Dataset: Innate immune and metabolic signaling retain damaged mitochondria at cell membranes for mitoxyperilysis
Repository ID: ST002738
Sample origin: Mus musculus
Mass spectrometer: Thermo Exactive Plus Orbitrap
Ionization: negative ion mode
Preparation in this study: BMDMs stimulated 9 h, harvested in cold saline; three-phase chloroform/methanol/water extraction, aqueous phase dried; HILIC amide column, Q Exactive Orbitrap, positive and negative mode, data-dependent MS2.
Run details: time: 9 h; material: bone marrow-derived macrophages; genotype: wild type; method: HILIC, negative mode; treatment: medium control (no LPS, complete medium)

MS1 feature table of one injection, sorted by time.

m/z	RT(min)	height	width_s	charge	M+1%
141.064	16.11	1.1e5	9	-	-
417.155	16.15	5.6e5	7	-	-
185.112	16.15	2.8e5	32	-	-
705.068	16.19	1.0e6	16	-	-
787.072	16.19	7.6e5	9	-	-
625.060	16.19	6.0e5	11	-	-
259.070	16.19	5.7e5	11	-	-
269.112	16.19	2.7e5	11	-	-
469.085	16.23	1.2e6	9	-	-
387.082	16.23	9.9e5	9	-	-
543.055	16.23	5.9e5	13	-	-
234.976	16.23	4.9e5	13	-	-
322.069	16.26	1.1e6	9	-	-
379.050	16.26	1.0e6	11	-	-
136.007	16.26	9.9e5	9	-	-
68.387	16.26	9.5e5	11	-	-
91.633	16.30	1.2e6	27	-	-
319.155	16.30	4.2e5	7	-	-
895.125	16.30	4.0e5	13	-	-
259.073	16.30	3.7e5	11	-	-
141.000	16.37	4.2e5	27	-	-
140.973	16.37	3.0e5	21	-	-
692.993	16.41	8.9e5	32	-	-
838.550	16.41	6.5e5	39	-	-
480.984	16.41	6.1e5	32	-	-
200.973	16.41	4.9e5	34	-	-
867.026	16.41	4.1e5	25	2	71
560.988	16.41	3.8e5	41	-	-
538.019	16.41	3.6e5	35	-	-
82.003	16.41	3.3e5	11	-	-
374.014	16.41	2.9e5	32	-	-
99.006	16.41	2.4e5	9	-	-
562.989	16.41	2.2e5	12	-	-
87.045	16.41	1.9e5	9	-	-
647.052	16.41	1.7e5	33	-	-
72.321	16.41	1.1e5	16	-	-
180.067	16.41	9.3e4	25	-	-
214.015	16.41	8.9e4	32	-	-
879.550	16.45	9.3e5	30	-	-
749.351	16.45	5.9e5	9	-	-
